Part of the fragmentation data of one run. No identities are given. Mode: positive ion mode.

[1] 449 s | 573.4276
123.0889 (1), 142.9425 (2), 157.1078 (1), 159.0605 (1), 173.0932 (1), 177.0557 (1), 186.0803 (1), 187.1064 (1), 193.0500 (1), 233.1313 (1), 235.1639 (1), 259.0966 (1), 271.1208 (1), 293.1245 (1), 319.1439 (1), 320.1856 (1), 333.1671 (1), 367.2864 (1), 426.3615 (1), 438.4713 (1), 453.3529 (4), 454.4160 (1), 462.3190 (1), 486.3247 (1), 518.3405 (1), 519.1965 (1), 543.3361 (1), 547.4135 (1), 553.3506 (1), 553.4178 (1), 555.4312 (1), 557.4858 (1), 571.4136 (3), 573.4337 (100)

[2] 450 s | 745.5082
93.0716 (4), 135.1174 (4), 154.0916 (3), 166.1321 (4), 175.0741 (4), 184.0777 (4), 197.0771 (3), 199.1118 (4), 237.1043 (4), 243.1779 (4), 266.0824 (3), 284.1650 (4), 315.2287 (5), 317.1682 (4), 333.1235 (4), 344.2226 (5), 374.3437 (3), 379.2072 (3), 387.2491 (5), 395.2263 (4), 401.2298 (5), 409.3506 (4), 417.2285 (9), 417.2991 (3), 420.2473 (4), 469.3607 (3), 472.2775 (4), 475.3172 (5), 563.3514 (4), 617.4651 (3), 730.4852 (3), 741.5330 (4), 742.5231 (4), 743.4935 (14), 743.5757 (4), 745.5075 (100)

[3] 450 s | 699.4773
123.1198 (2), 131.0889 (3), 159.0831 (3), 163.0706 (4), 179.0910 (4), 207.1635 (3), 226.1254 (3), 231.1316 (4), 235.1627 (3), 246.0891 (3), 259.1413 (3), 267.1499 (5), 268.0843 (3), 272.2057 (3), 305.1339 (3), 333.2324 (3), 338.2680 (3), 362.1936 (3), 382.2414 (3), 387.2522 (5), 399.2571 (3), 401.2365 (13), 429.2813 (3), 436.3668 (3), 463.1903 (3), 492.8159 (3), 517.2925 (3), 561.0552 (3), 631.4470 (3), 641.4050 (3), 668.4005 (3), 670.9117 (3), 695.4653 (4), 696.4815 (3), 697.4521 (11), 699.4745 (100)

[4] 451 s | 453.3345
66.0075 (12), 121.0610 (10), 123.0206 (14), 131.0821 (10), 132.0880 (11), 141.9608 (11), 147.0837 (11), 152.1084 (11), 159.1174 (12), 161.0960 (13), 177.0478 (13), 187.1474 (13), 189.0044 (14), 189.1685 (12), 191.1401 (13), 203.1854 (15), 204.1918 (11), 211.1106 (17), 213.1509 (10), 230.0989 (13), 245.1165 (13), 250.1801 (12), 264.2529 (10), 266.2025 (11), 307.2983 (10), 309.1731 (11), 310.3105 (12), 345.1715 (10), 388.2404 (11), 433.3729 (12), 439.3170 (10), 449.7777 (10), 450.3304 (10), 451.3008 (15), 451.3161 (12), 453.3322 (100)

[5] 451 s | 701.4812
106.0759 (4), 111.0441 (3), 137.0707 (3), 139.1131 (3), 147.1165 (3), 181.0844 (3), 201.1288 (3), 237.1441 (3), 259.9807 (3), 262.1108 (3), 262.1817 (3), 295.1708 (4), 314.2745 (3), 322.1992 (4), 349.1874 (5), 350.1886 (6), 401.2278 (7), 415.2077 (4), 422.2310 (4), 435.3041 (3), 445.2555 (5), 447.2558 (4), 449.3087 (3), 470.2573 (3), 545.4334 (3), 573.4336 (4), 585.4247 (4), 587.3666 (3), 643.4803 (3), 697.4845 (3), 697.5676 (5), 698.4623 (4), 698.4956 (3), 699.4744 (39), 699.9750 (27), 701.4819 (100)

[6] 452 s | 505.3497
69.0533 (2), 92.1089 (2), 121.0980 (2), 129.0543 (2), 143.0858 (2), 152.9431 (2), 160.1179 (2), 167.1072 (2), 180.1007 (2), 198.2342 (2), 201.1313 (2), 206.7740 (2), 219.0993 (2), 223.1313 (3), 229.8783 (2), 237.1529 (2), 249.1090 (3), 263.1512 (2), 273.8185 (2), 303.1946 (2), 319.0829 (2), 346.0099 (2), 348.9458 (2), 349.9569 (2), 377.1917 (2), 400.3339 (2), 429.9553 (2), 437.3511 (2), 441.3525 (2), 447.3131 (2), 467.3372 (2), 468.3695 (2), 503.3306 (2), 503.3679 (2), 503.4579 (2), 505.3475 (100)

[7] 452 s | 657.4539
107.0834 (3), 117.8378 (3), 145.0478 (3), 151.1483 (4), 161.0906 (3), 171.1017 (4), 184.0531 (3), 195.0636 (3), 213.1092 (5), 219.0700 (3), 227.1250 (5), 227.1698 (3), 247.0663 (3), 257.1121 (3), 306.1554 (3), 317.1737 (3), 331.1458 (3), 359.2300 (3), 383.2021 (4), 401.2171 (3), 414.9436 (3), 419.4969 (3), 445.3050 (3), 449.3116 (3), 466.3834 (3), 469.3550 (5), 529.3948 (4), 541.4047 (8), 566.4083 (3), 581.3845 (3), 612.4476 (3), 621.4667 (4), 654.4384 (3), 654.4834 (4), 655.4348 (7), 657.4523 (100)

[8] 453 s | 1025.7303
135.1195 (1), 185.0959 (1), 191.1057 (2), 227.1250 (1), 265.9587 (1), 313.2066 (1), 350.1392 (1), 389.2434 (1), 397.3267 (2), 415.2961 (1), 435.3282 (1), 441.3541 (2), 447.3345 (2), 459.3585 (1), 493.3449 (1), 505.2353 (1), 549.3628 (1), 561.3730 (2), 573.2981 (3), 589.4069 (2), 589.4693 (1), 605.4492 (2), 606.4106 (2), 617.4232 (2), 639.4714 (1), 642.4468 (1), 661.3530 (2), 757.4563 (1), 774.5173 (2), 1021.5734 (2), 1021.6313 (2), 1021.6809 (1), 1022.5676 (1), 1022.7007 (1), 1023.6382 (1), 1025.7297 (100)

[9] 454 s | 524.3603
77.9259 (1), 97.1027 (1), 103.1410 (1), 135.0850 (1), 142.9386 (4), 144.9461 (1), 153.0835 (1), 154.0298 (1), 194.1290 (1), 227.1251 (1), 274.7245 (1), 373.2669 (1), 397.3417 (1), 425.9490 (1), 438.2586 (1), 445.3810 (1), 449.3362 (1), 453.7123 (1), 483.3364 (1), 488.5473 (1), 491.3651 (1), 518.7495 (1), 521.3775 (1), 522.3791 (1), 524.3608 (100)

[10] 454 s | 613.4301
121.1529 (2), 123.1242 (3), 142.9391 (4), 154.0816 (2), 165.0624 (3), 173.0959 (3), 209.0797 (3), 239.0898 (4), 251.1590 (2), 261.1356 (3), 279.2420 (2), 281.2060 (2), 287.2471 (3), 299.1539 (3), 301.1590 (3), 323.2278 (3), 333.1560 (3), 348.1962 (2), 356.2461 (3), 375.2443 (2), 415.2195 (2), 425.3423 (4), 426.3381 (6), 432.2266 (2), 448.5341 (2), 459.3334 (3), 485.3830 (3), 497.3833 (4), 498.3931 (4), 509.3295 (2), 547.3946 (2), 559.0031 (3), 610.4726 (3), 611.3680 (3), 611.4301 (8), 613.4286 (100)

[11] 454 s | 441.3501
61.0567 (3), 72.9539 (3), 95.0813 (3), 105.0699 (3), 106.0697 (3), 128.0624 (3), 154.0643 (3), 158.1088 (4), 161.1281 (3), 161.1514 (3), 165.1211 (3), 166.0116 (4), 171.0974 (3), 173.1271 (3), 174.1359 (3), 191.1427 (3), 200.1231 (4), 221.1413 (4), 225.1724 (5), 237.2266 (3), 255.3012 (3), 261.1617 (4), 263.0773 (3), 299.2983 (3), 324.3406 (3), 359.0591 (3), 360.4395 (3), 366.8366 (4), 412.9010 (3), 425.3541 (3), 427.3414 (3), 438.3397 (4), 439.3326 (14), 439.4250 (3), 439.7867 (3), 441.3551 (100)

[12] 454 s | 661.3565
171.0835 (2), 193.0455 (2), 195.0690 (3), 199.0977 (2), 213.1129 (3), 239.0853 (7), 243.1261 (2), 251.1244 (3), 283.1093 (4), 284.1095 (3), 313.2690 (3), 317.2453 (3), 329.1949 (3), 332.1743 (4), 333.1638 (3), 353.2259 (4), 387.2729 (2), 405.2967 (3), 505.3476 (3), 517.3672 (2), 537.3694 (4), 541.4060 (17), 542.4196 (7), 547.3726 (3), 557.3946 (6), 581.4052 (4), 616.4360 (3), 619.2436 (3), 645.4555 (2), 657.4547 (4), 658.4258 (3), 658.4627 (8), 659.4555 (11), 659.5380 (3), 659.6376 (3), 661.3542 (100)

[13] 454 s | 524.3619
109.1018 (1), 121.0983 (1), 142.9411 (1), 363.9746 (1), 440.2137 (1), 483.3445 (1), 491.6822 (1), 516.4680 (1), 521.3256 (1), 521.3723 (1), 522.3502 (1), 522.3812 (2), 524.3610 (100)

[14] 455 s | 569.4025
105.0707 (4), 108.0554 (3), 136.1202 (3), 145.1056 (3), 170.1028 (3), 187.1418 (3), 188.1333 (3), 199.0249 (3), 199.1512 (3), 218.1091 (3), 223.1391 (3), 224.0520 (3), 229.1497 (3), 232.0759 (3), 262.2719 (3), 277.1494 (4), 285.1381 (4), 288.2155 (4), 297.1900 (4), 299.1885 (3), 315.1917 (4), 349.0691 (3), 355.3050 (3), 372.9139 (4), 388.7148 (3), 423.3309 (3), 441.3478 (3), 469.3194 (3), 505.3527 (7), 526.2709 (3), 553.5209 (3), 566.4484 (3), 567.3605 (5), 567.3685 (5), 567.3848 (9), 569.4037 (100)

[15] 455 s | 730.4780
173.1377 (2), 243.1253 (3), 245.1396 (4), 299.2677 (3), 312.2999 (2), 328.1466 (3), 347.1894 (3), 354.3123 (3), 401.2265 (2), 431.2795 (3), 433.2322 (3), 448.2398 (3), 475.3336 (2), 502.3886 (3), 505.3423 (5), 507.3259 (2), 525.2482 (3), 575.3923 (3), 589.3733 (2), 593.2594 (3), 599.4235 (3), 631.8221 (2), 647.4635 (5), 661.3550 (3), 664.4705 (2), 665.4952 (3), 689.9536 (2), 711.5002 (3), 714.6261 (2), 726.5300 (2), 727.4890 (5), 727.5455 (4), 727.9616 (3), 728.4980 (24), 728.5648 (9), 730.4773 (100)

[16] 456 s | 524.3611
133.1077 (1), 142.9396 (2), 196.1457 (1), 265.1328 (1), 425.4691 (1), 485.3495 (1), 491.3647 (1), 521.3817 (1), 522.3907 (1), 524.3614 (100)

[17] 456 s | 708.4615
48.9046 (2), 170.1183 (2), 195.0703 (2), 213.0636 (2), 226.1522 (2), 257.1985 (2), 263.1248 (2), 266.1018 (2), 267.1311 (2), 279.2121 (2), 288.7151 (2), 291.1836 (2), 306.1437 (3), 337.1205 (2), 346.1843 (2), 365.1383 (3), 429.3129 (2), 457.2604 (2), 486.0321 (2), 513.1019 (2), 537.3473 (2), 550.6517 (2), 563.8044 (2), 664.9703 (2), 672.6277 (2), 674.0932 (2), 704.4290 (2), 704.5019 (12), 705.3790 (67), 705.4930 (13), 706.3836 (34), 706.4459 (9), 706.4537 (9), 706.4949 (10), 706.7382 (2), 708.4625 (100)

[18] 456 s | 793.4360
119.0824 (4), 122.0651 (4), 133.1001 (4), 184.0938 (4), 208.1405 (4), 283.1167 (7), 327.1313 (5), 329.1862 (4), 339.1536 (4), 351.2196 (4), 353.6573 (4), 395.2980 (6), 411.3589 (4), 413.2769 (8), 415.2035 (7), 415.2788 (8), 423.3203 (10), 435.3122 (5), 459.6618 (4), 465.2982 (4), 488.7012 (4), 505.3466 (4), 507.2852 (6), 533.3332 (4), 534.3026 (5), 535.2955 (5), 660.4450 (5), 673.4865 (17), 674.4844 (11), 675.5009 (5), 773.3511 (4), 789.5307 (11), 790.5312 (9), 791.5286 (19), 791.5588 (30), 793.4368 (100)

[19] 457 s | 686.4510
167.1101 (1), 179.0457 (1), 183.0404 (1), 233.0128 (1), 345.1987 (1), 361.2330 (2), 375.2175 (1), 385.2291 (2), 386.3032 (1), 401.1307 (1), 415.3413 (1), 433.2075 (2), 433.2527 (1), 435.3496 (1), 461.3048 (2), 505.3514 (2), 507.3744 (2), 601.4090 (1), 603.4305 (1), 604.4556 (1), 610.9043 (1), 619.4072 (1), 634.7292 (1), 649.3845 (2), 682.4688 (1), 682.5477 (1), 682.9302 (2), 683.4736 (4), 684.4572 (4), 684.8015 (2), 686.4500 (100)

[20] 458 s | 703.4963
92.0576 (4), 125.0803 (4), 166.0552 (4), 176.1255 (4), 191.0960 (4), 194.0847 (4), 233.0827 (4), 239.0895 (5), 249.1337 (4), 293.1599 (4), 308.1703 (4), 345.2046 (4), 345.2416 (5), 385.2292 (5), 389.2004 (5), 392.2196 (4), 401.2299 (21), 402.2290 (6), 449.2310 (7), 475.3161 (4), 548.3557 (4), 551.3660 (7), 585.4377 (10), 586.4204 (4), 587.4285 (4), 601.4318 (4), 653.9403 (4), 685.2811 (4), 687.4808 (4), 699.4818 (5), 699.9866 (7), 700.4365 (4), 700.4875 (5), 701.0220 (4), 701.4744 (22), 703.4980 (100)

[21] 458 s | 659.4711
125.0930 (2), 147.1198 (3), 149.0921 (1), 177.0530 (1), 194.1180 (2), 199.7886 (2), 243.1376 (2), 261.1475 (2), 275.1640 (1), 290.7529 (1), 301.1695 (2), 317.1724 (2), 318.1768 (2), 330.1576 (2), 335.2100 (2), 349.1753 (2), 351.2061 (2), 352.3274 (2), 356.6968 (2), 358.2533 (1), 361.2323 (3), 365.2963 (2), 375.2042 (2), 388.2701 (2), 391.1885 (2), 451.2929 (2), 541.3973 (3), 542.4033 (2), 548.1907 (1), 584.8823 (2), 594.0409 (2), 617.4835 (2), 645.4412 (2), 656.4551 (2), 657.4482 (9), 659.4676 (100)

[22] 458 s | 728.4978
109.1059 (3), 114.0651 (3), 139.0216 (3), 164.1567 (3), 179.0990 (3), 227.1322 (3), 249.1494 (3), 288.1613 (3), 291.1395 (3), 305.1338 (3), 365.1432 (3), 375.1906 (3), 389.1812 (3), 389.2587 (3), 403.2603 (3), 411.3691 (4), 421.2736 (3), 434.7026 (3), 483.3771 (4), 547.3995 (3), 617.3974 (3), 647.4721 (5), 659.4562 (3), 662.4704 (3), 664.4292 (3), 664.9538 (3), 670.4215 (4), 691.9501 (3), 693.3108 (3), 725.4515 (4), 725.4995 (7), 725.9547 (3), 726.4669 (5), 726.9396 (3), 728.4957 (100)

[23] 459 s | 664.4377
109.0270 (1), 124.1126 (1), 127.0718 (1), 159.2036 (1), 177.0636 (1), 247.1322 (1), 263.1227 (2), 265.1460 (1), 267.1182 (1), 283.1537 (1), 289.1446 (1), 352.2144 (1), 365.1326 (1), 386.0337 (1), 407.2122 (1), 409.2523 (1), 549.3393 (1), 650.6292 (1), 657.3708 (1), 659.0050 (1), 660.4678 (4), 661.3652 (2), 661.4641 (9), 662.3524 (1), 662.4689 (5), 664.4382 (100)

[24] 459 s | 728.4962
147.1223 (2), 153.0903 (3), 163.0758 (3), 227.1246 (3), 245.1418 (3), 256.1823 (3), 267.1520 (3), 277.2222 (3), 289.1581 (3), 321.1807 (2), 337.1316 (3), 365.1096 (4), 429.3021 (3), 457.3627 (2), 484.3767 (3), 488.3499 (3), 577.9872 (3), 642.4268 (4), 664.4434 (6), 671.4586 (3), 672.4437 (3), 724.4969 (2), 724.5600 (3), 725.4965 (6), 725.5840 (3), 726.4658 (6), 726.5010 (3), 726.5101 (7), 726.5544 (4), 728.4997 (100)

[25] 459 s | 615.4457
97.0675 (3), 109.1018 (2), 157.1004 (2), 159.1258 (2), 173.0958 (2), 175.0557 (2), 190.0941 (2), 192.1366 (2), 198.1086 (2), 199.0950 (2), 202.1341 (2), 211.0991 (2), 213.1044 (2), 215.1296 (2), 278.2462 (2), 315.1549 (4), 327.1727 (2), 331.1736 (3), 361.2078 (3), 362.2080 (2), 363.2294 (2), 415.2784 (2), 420.0844 (2), 446.9818 (2), 464.0510 (2), 472.0875 (2), 482.4267 (3), 503.3206 (2), 545.3359 (2), 545.3684 (2), 570.4612 (2), 580.3945 (2), 584.3817 (2), 612.4269 (2), 613.4199 (4), 615.4431 (100)

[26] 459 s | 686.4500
128.1120 (5), 133.0910 (6), 158.9176 (5), 161.1288 (5), 193.1157 (5), 205.1620 (5), 222.0740 (5), 238.1343 (5), 239.0496 (5), 245.1211 (5), 263.2647 (5), 275.1237 (5), 283.1250 (8), 319.1537 (10), 362.2959 (5), 364.2364 (6), 386.2195 (6), 415.2712 (6), 417.2382 (5), 417.2672 (5), 423.3087 (5), 431.2766 (5), 507.3768 (6), 533.3812 (6), 575.3873 (7), 600.4024 (5), 615.4117 (5), 615.4471 (5), 616.4448 (5), 617.4514 (8), 621.4718 (6), 659.1582 (5), 682.4714 (8), 683.4717 (14), 684.4521 (16), 686.4506 (100)

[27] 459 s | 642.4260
139.1178 (1), 213.0173 (1), 239.1296 (1), 278.1334 (2), 315.1529 (1), 317.1725 (3), 391.1886 (1), 421.2999 (1), 437.3034 (1), 475.3359 (1), 501.2526 (1), 534.3028 (1), 549.2670 (1), 551.5016 (1), 575.3963 (1), 586.3998 (2), 595.4475 (1), 624.4459 (1), 633.1072 (1), 639.4003 (2), 639.4203 (2), 639.4630 (2), 640.3857 (1), 640.4362 (2), 640.4716 (1), 640.6042 (1), 640.9189 (2), 642.4248 (100)

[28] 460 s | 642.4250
121.1047 (1), 209.0780 (1), 269.9109 (1), 301.1383 (1), 316.1526 (1), 317.1736 (7), 318.1704 (1), 330.2173 (1), 335.1817 (1), 411.1896 (1), 425.3387 (1), 449.2168 (1), 453.0646 (1), 455.3828 (1), 477.3218 (2), 500.3623 (1), 567.3702 (1), 569.3898 (1), 581.3997 (1), 584.3906 (1), 597.0933 (1), 616.9152 (1), 618.1605 (1), 625.3090 (1), 639.4385 (3), 639.4988 (1), 639.9191 (1), 640.4388 (2), 642.4233 (100)

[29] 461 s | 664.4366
73.0423 (5), 97.1145 (5), 109.1029 (6), 169.1289 (7), 199.9629 (6), 211.0932 (13), 212.1098 (5), 223.0926 (8), 251.1245 (11), 267.1603 (6), 269.1663 (6), 307.1844 (7), 325.0861 (5), 335.2063 (5), 351.1562 (6), 351.2149 (7), 364.2514 (7), 365.1172 (5), 371.2183 (5), 377.7254 (5), 407.3253 (6), 409.2155 (11), 409.2556 (7), 410.9477 (6), 414.2801 (5), 438.7460 (6), 453.3609 (5), 455.2810 (5), 611.1254 (5), 621.3784 (6), 622.4099 (5), 661.3550 (15), 661.4610 (42), 662.3649 (5), 662.4669 (25), 664.4373 (100)

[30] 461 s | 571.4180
107.0509 (2), 119.0846 (2), 162.1324 (2), 163.0833 (2), 183.9320 (2), 201.1682 (2), 219.0674 (2), 223.1301 (2), 227.1851 (2), 235.1333 (2), 243.1965 (2), 275.1642 (2), 283.0632 (2), 285.2857 (2), 287.1678 (2), 288.1478 (2), 298.0887 (2), 307.2006 (2), 313.1859 (2), 317.1742 (3), 318.1806 (2), 355.1623 (2), 383.3331 (2), 383.3969 (2), 399.3206 (2), 411.1735 (2), 414.9887 (2), 415.0292 (2), 501.3592 (2), 511.4141 (2), 528.3713 (2), 532.4794 (2), 533.4021 (2), 569.3092 (2), 569.4077 (7), 571.4161 (100)

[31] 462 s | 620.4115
123.0382 (1), 165.0497 (1), 242.0690 (1), 247.1259 (1), 248.2431 (1), 254.1303 (1), 264.9710 (1), 347.2214 (1), 361.1964 (2), 363.1830 (1), 363.2151 (1), 376.1773 (1), 415.2719 (1), 415.3414 (1), 459.3423 (1), 463.2939 (1), 474.2979 (1), 504.3158 (1), 564.1635 (1), 575.3763 (1), 584.3823 (1), 590.0105 (1), 600.8165 (1), 617.3439 (1), 617.4437 (7), 617.8920 (1), 617.9319 (1), 618.4358 (3), 618.5057 (1), 618.8621 (1), 620.4122 (100)

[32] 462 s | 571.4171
109.0997 (4), 119.0456 (5), 131.0047 (5), 137.1361 (5), 161.1389 (4), 195.1333 (4), 196.1068 (4), 233.0918 (5), 235.0620 (4), 245.1853 (4), 249.1004 (8), 264.1721 (5), 276.3421 (4), 287.1364 (5), 295.1674 (5), 297.2516 (4), 317.1712 (11), 333.1344 (5), 339.8242 (4), 343.2161 (7), 349.1656 (4), 363.2806 (6), 364.2857 (5), 365.3758 (4), 383.3250 (6), 384.3320 (4), 415.6940 (5), 439.3920 (4), 457.3669 (5), 494.3091 (5), 515.4515 (4), 517.2183 (4), 553.3804 (4), 568.3703 (8), 569.3940 (22), 571.4148 (100)

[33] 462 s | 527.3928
111.0462 (4), 135.0827 (4), 138.0547 (3), 144.0964 (3), 161.1313 (3), 171.0992 (3), 173.1063 (3), 194.1180 (3), 226.1104 (3), 230.0415 (4), 231.1014 (3), 242.2671 (3), 243.1345 (3), 249.0459 (3), 254.1937 (4), 263.1127 (4), 264.1074 (3), 273.1054 (4), 289.1175 (4), 295.3075 (3), 330.1504 (3), 384.4568 (3), 385.3463 (3), 415.2846 (3), 456.3043 (3), 461.3048 (3), 467.4025 (3), 484.3611 (3), 485.3757 (3), 487.3791 (3), 489.2291 (3), 524.3708 (8), 524.8609 (4), 525.3803 (3), 525.8863 (3), 527.3917 (100)

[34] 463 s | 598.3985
121.0996 (1), 156.0702 (1), 158.9678 (1), 163.1556 (1), 175.1104 (1), 194.0432 (1), 213.1073 (1), 218.2764 (1), 261.1009 (1), 275.1686 (1), 287.1825 (1), 291.1125 (1), 291.2617 (1), 301.1695 (1), 321.1737 (1), 341.2133 (1), 370.7512 (1), 372.0311 (1), 409.3297 (1), 411.3672 (1), 484.7224 (1), 529.3854 (1), 561.3802 (1), 579.9777 (1), 589.2391 (1), 594.4240 (1), 595.0399 (1), 595.4107 (2), 595.4539 (1), 595.8676 (1), 596.4196 (1), 598.3978 (100)

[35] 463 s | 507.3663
95.1046 (7), 107.0592 (7), 112.8831 (9), 149.0606 (10), 153.9731 (7), 155.1103 (7), 177.1271 (7), 180.0610 (7), 182.1081 (7), 192.0897 (6), 195.0970 (15), 222.1156 (7), 225.0770 (9), 234.1891 (7), 249.1375 (8), 251.1194 (7), 252.1276 (6), 256.1218 (7), 313.2811 (10), 314.2860 (7), 335.2629 (8), 336.7556 (7), 353.2463 (7), 374.8864 (7), 403.4361 (11), 405.7400 (11), 425.6949 (7), 439.3128 (7), 441.2990 (7), 447.3513 (7), 483.0995 (8), 486.3349 (7), 504.3292 (10), 505.3513 (44), 505.5938 (7), 507.3656 (100)

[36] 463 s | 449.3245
97.0633 (6), 119.0825 (6), 137.0125 (8), 143.0837 (8), 173.1298 (7), 175.2188 (4), 176.9843 (9), 177.1298 (7), 199.0108 (7), 201.1316 (10), 210.1220 (7), 222.9074 (10), 227.1163 (6), 252.1845 (6), 267.1572 (7), 302.2541 (5), 327.2338 (5), 341.2076 (5), 355.7698 (4), 357.1589 (8), 369.3434 (5), 373.9783 (6), 386.8389 (7), 390.3041 (10), 393.4376 (9), 405.2915 (8), 409.2991 (24), 410.3095 (9), 411.3430 (6), 434.3669 (4), 438.4047 (6), 445.2639 (5), 446.3345 (6), 447.3229 (100), 447.3947 (6), 449.3311 (42)

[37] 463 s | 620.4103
167.1255 (3), 175.1451 (2), 245.1822 (2), 251.7363 (2), 258.1531 (2), 262.1357 (2), 267.1255 (2), 289.1039 (2), 305.1418 (2), 309.1975 (2), 321.1959 (2), 349.1681 (2), 357.2003 (2), 361.1970 (3), 361.2777 (2), 362.2002 (3), 398.6613 (2), 413.3763 (2), 415.2816 (4), 416.2911 (2), 434.3835 (3), 447.4145 (3), 449.4572 (2), 485.3384 (2), 518.3315 (2), 549.4049 (2), 575.2558 (2), 575.9810 (2), 589.3867 (2), 616.9254 (2), 617.3206 (2), 617.4296 (14), 617.9068 (8), 618.4206 (15), 618.9094 (3), 620.4120 (100)

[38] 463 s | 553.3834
95.0542 (1), 211.0924 (2), 267.1170 (3), 268.1272 (2), 341.2989 (2), 341.3176 (2), 386.3424 (1), 415.2780 (2), 416.2807 (2), 519.4186 (1), 550.3773 (5), 550.8309 (2), 551.2742 (2), 551.3904 (54), 551.4694 (3), 551.8473 (1), 553.3845 (100)

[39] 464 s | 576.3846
133.1083 (1), 194.0596 (1), 233.0775 (1), 249.1081 (1), 267.1194 (1), 288.1645 (1), 289.1075 (1), 305.1495 (1), 314.6585 (1), 317.1985 (1), 319.1499 (1), 320.2102 (1), 321.1702 (1), 333.1657 (1), 353.3356 (1), 385.3448 (1), 394.3015 (1), 439.2707 (1), 445.2886 (1), 489.3210 (1), 507.3700 (2), 508.3838 (1), 516.3680 (1), 537.3510 (1), 540.9604 (1), 559.3938 (1), 570.5669 (1), 573.3800 (5), 574.3831 (3), 574.5242 (1), 576.3845 (100)

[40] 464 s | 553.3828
211.0927 (2), 267.1209 (1), 341.3050 (1), 415.2831 (1), 519.3967 (1), 550.3309 (1), 550.3860 (1), 550.8489 (1), 551.2477 (1), 551.3912 (28), 553.3817 (100)

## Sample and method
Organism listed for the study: Homo sapiens
Acquired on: maXis
Preparation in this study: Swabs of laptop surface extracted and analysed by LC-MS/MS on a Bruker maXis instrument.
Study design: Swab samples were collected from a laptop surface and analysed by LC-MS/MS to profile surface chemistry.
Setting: laptop surface
Material: laptop surface swab
Data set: laptop v3
Tags: Laptop
Repository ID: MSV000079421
